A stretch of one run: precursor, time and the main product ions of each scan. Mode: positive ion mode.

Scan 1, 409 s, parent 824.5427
{"data": [[255.2331, 18], [256.2349, 28], [595.3314, 28], [820.5886, 25], [824.5422, 999]]}

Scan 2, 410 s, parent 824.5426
{"data": [[255.2322, 21], [256.2354, 23], [595.3313, 17], [820.5873, 21], [824.5422, 999]]}

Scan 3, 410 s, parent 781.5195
{"data": [[779.5131, 999], [781.5212, 109]]}

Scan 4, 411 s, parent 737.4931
{"data": [[735.4867, 999], [737.4930, 116]]}

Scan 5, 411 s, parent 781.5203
{"data": [[779.5134, 999], [781.5211, 104]]}

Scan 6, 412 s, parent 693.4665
{"data": [[691.4605, 999], [693.4669, 108]]}

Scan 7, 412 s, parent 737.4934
{"data": [[735.4869, 999], [737.4938, 111]]}

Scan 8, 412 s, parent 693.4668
{"data": [[691.4609, 999], [693.4663, 106]]}

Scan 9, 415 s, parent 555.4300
{"data": [[255.2326, 999], [256.2364, 195], [537.3994, 161], [538.4034, 67], [555.4302, 67]]}

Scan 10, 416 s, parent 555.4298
{"data": [[255.2326, 999], [256.2359, 172], [537.4001, 165], [538.4027, 56], [555.4280, 64]]}

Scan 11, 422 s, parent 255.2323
{"data": [[87.0473, 647], [88.0759, 705], [102.0566, 529], [127.1160, 970], [151.1083, 647], [158.1538, 882], [166.1228, 500], [184.9545, 735], [214.2607, 999], [232.9361, 647], [237.1280, 558]]}

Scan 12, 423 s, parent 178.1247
{"data": [[119.0499, 228], [178.1231, 999]]}

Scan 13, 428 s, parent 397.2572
{"data": [[117.0564, 50], [147.1168, 26], [151.1498, 42], [175.1531, 24], [197.0819, 44], [202.9672, 22], [215.1722, 22], [299.0813, 22], [299.1640, 28], [321.7693, 36], [352.3580, 40], [353.3557, 29], [377.0179, 28], [377.3502, 32], [380.3283, 30], [395.3470, 33], [397.2560, 999]]}

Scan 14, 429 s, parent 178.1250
{"data": [[95.0839, 44], [117.0750, 73], [119.0497, 267], [127.9732, 107], [178.1234, 999]]}

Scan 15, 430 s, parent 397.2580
{"data": [[84.0427, 58], [134.9911, 46], [143.0124, 70], [147.0817, 80], [195.1047, 68], [233.0824, 85], [249.2189, 51], [253.1382, 73], [339.2328, 80], [341.2556, 39], [379.3045, 80], [380.3113, 56], [395.1849, 44], [395.2344, 46], [397.2568, 999]]}

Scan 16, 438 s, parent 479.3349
{"data": [[89.0601, 73], [120.0827, 86], [133.0840, 89], [149.1145, 86], [155.1022, 60], [265.1657, 81], [269.2604, 89], [283.2661, 361], [284.2711, 44], [286.2200, 73], [295.1815, 50], [307.0976, 52], [307.3000, 68], [310.8071, 50], [366.7592, 76], [390.7054, 97], [418.3611, 71], [459.3434, 65], [461.2432, 50], [479.3367, 999]]}

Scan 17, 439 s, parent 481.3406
{"data": [[83.0872, 40], [89.0593, 429], [131.0715, 51], [133.0844, 153], [135.1004, 42], [152.1017, 54], [170.8275, 51], [177.1095, 164], [221.1376, 40], [227.1947, 85], [228.2325, 64], [265.1649, 47], [283.2639, 999], [284.2679, 292], [285.2745, 64], [285.9785, 49], [311.1236, 60], [353.1571, 62], [353.2272, 49], [421.2686, 47], [444.8140, 45], [459.2707, 42], [467.3639, 45], [479.3381, 321], [479.7953, 51]]}

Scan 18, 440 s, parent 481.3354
{"data": [[85.0987, 43], [89.0590, 243], [99.1159, 48], [131.0714, 43], [133.0870, 145], [175.1002, 48], [177.1128, 98], [283.2635, 999], [283.3108, 44], [284.2660, 226]]}

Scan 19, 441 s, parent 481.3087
{"data": [[87.0423, 35], [89.0597, 90], [133.0858, 179], [177.1116, 69], [239.2368, 36], [283.2629, 739], [284.2676, 143], [481.3058, 999]]}

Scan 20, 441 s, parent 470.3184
{"data": [[85.1003, 80], [87.0785, 48], [89.0613, 110], [95.0857, 44], [107.0637, 51], [109.1024, 51], [110.1055, 43], [131.8591, 69], [133.0846, 119], [166.0917, 59], [183.0444, 50], [194.9410, 62], [232.1158, 69], [240.1490, 69], [255.2367, 51], [256.2461, 71], [283.2625, 999], [284.2638, 213], [285.2098, 57], [307.2177, 62], [351.7029, 44], [404.2741, 96], [419.1910, 44], [458.2758, 44], [467.2980, 98], [467.5638, 59], [468.2941, 55], [470.3149, 314]]}

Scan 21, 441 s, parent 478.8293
{"data": [[89.0602, 108], [95.0835, 45], [133.0853, 56], [221.1393, 129], [283.2619, 999], [284.2677, 274]]}

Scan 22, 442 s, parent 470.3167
{"data": [[89.0594, 174], [133.0850, 60], [144.0789, 71], [188.1028, 52], [239.2382, 67], [283.2641, 999], [284.2694, 183], [333.1909, 60], [470.3219, 64]]}

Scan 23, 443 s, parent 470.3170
{"data": [[125.0963, 42], [133.0865, 78], [144.0781, 40], [177.1166, 57], [239.2368, 101], [283.2627, 999], [284.2640, 68], [307.2184, 42], [327.2787, 44], [470.3227, 99]]}

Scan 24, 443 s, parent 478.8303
{"data": [[85.0997, 72], [87.0458, 64], [123.1170, 64], [133.0868, 126], [135.1181, 79], [149.1335, 84], [157.1209, 79], [166.0896, 94], [171.1442, 62], [177.1151, 84], [203.1392, 96], [209.1085, 109], [227.2017, 99], [243.9078, 64], [255.2329, 138], [283.2636, 999], [284.2655, 363], [285.2619, 72], [289.1573, 86], [333.0638, 84], [377.1519, 86], [470.3169, 145], [470.8252, 89]]}

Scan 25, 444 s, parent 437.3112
{"data": [[80.0543, 61], [81.0713, 48], [87.0420, 285], [89.0611, 397], [102.0666, 59], [124.0802, 44], [133.0863, 359], [159.1085, 59], [164.9265, 46], [176.1555, 46], [177.1121, 251], [179.1850, 80], [202.1126, 44], [203.1276, 44], [215.1317, 61], [221.1404, 65], [239.2433, 187], [283.2627, 999], [284.2653, 375], [309.1938, 63], [321.0846, 63], [375.2940, 81], [377.2468, 57], [377.2671, 72], [395.2213, 41], [416.2145, 50], [435.1950, 43], [435.2854, 118]]}

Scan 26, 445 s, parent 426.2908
{"data": [[82.0597, 321], [83.0862, 358], [136.1190, 321], [167.1115, 259], [172.0062, 308], [175.1327, 271], [177.1125, 506], [186.2261, 296], [195.1445, 358], [239.2385, 197], [255.2342, 234], [261.2221, 234], [264.1575, 333], [271.0446, 308], [279.1290, 222], [283.2656, 999], [284.2759, 456], [322.3096, 493], [323.3152, 333], [354.3391, 222], [357.2151, 222], [411.2865, 382], [415.2476, 370]]}

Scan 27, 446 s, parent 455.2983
{"data": [[95.0453, 68], [98.9821, 64], [115.0768, 74], [117.0958, 68], [133.0896, 47], [139.0936, 41], [149.1229, 37], [163.9194, 68], [174.1035, 41], [177.1276, 53], [217.1964, 62], [255.2330, 55], [283.2675, 45], [285.2629, 33], [307.2675, 35], [334.7378, 53], [343.2245, 41], [359.2951, 45], [365.1428, 55], [367.0236, 59], [376.1285, 64], [404.3308, 55], [453.3139, 135], [455.2985, 999]]}

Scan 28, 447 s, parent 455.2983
{"data": [[111.1141, 48], [166.0851, 41], [175.1116, 67], [181.9268, 69], [202.9592, 81], [246.8868, 43], [283.2653, 60], [288.0699, 50], [290.1786, 62], [322.2448, 41], [336.2806, 53], [360.1932, 55], [380.3176, 50], [381.3082, 48], [396.7296, 53], [436.3309, 48], [452.3010, 50], [453.1937, 81], [453.3161, 69], [455.2951, 999]]}

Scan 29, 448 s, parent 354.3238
{"data": [[83.0899, 66], [93.0352, 87], [95.0152, 75], [99.0627, 87], [101.0419, 109], [105.0741, 84], [107.0516, 100], [113.1316, 94], [117.0741, 100], [125.1280, 69], [145.1019, 94], [148.0809, 84], [200.8627, 56], [247.2067, 62], [310.8158, 50], [313.2925, 203], [315.3061, 53], [331.3069, 999], [332.3044, 415], [333.2917, 56]]}

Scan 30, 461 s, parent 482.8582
{"data": [[85.1012, 60], [89.0584, 50], [133.0869, 90], [146.0919, 51], [155.1016, 77], [177.1113, 89], [232.1324, 118], [258.8949, 44], [325.2614, 41], [463.2066, 53], [481.3531, 999]]}

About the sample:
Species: Homo sapiens
Mass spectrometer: maXis
Preparation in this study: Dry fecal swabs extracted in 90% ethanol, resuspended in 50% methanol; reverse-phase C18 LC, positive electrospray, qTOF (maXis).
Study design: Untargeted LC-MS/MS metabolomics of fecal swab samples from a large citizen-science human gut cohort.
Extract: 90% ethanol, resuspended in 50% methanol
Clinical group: unhealthy (not otherwise specified)
Material: feces
Study: AmericanGut3K dataset
Keywords: Fecal
MassIVE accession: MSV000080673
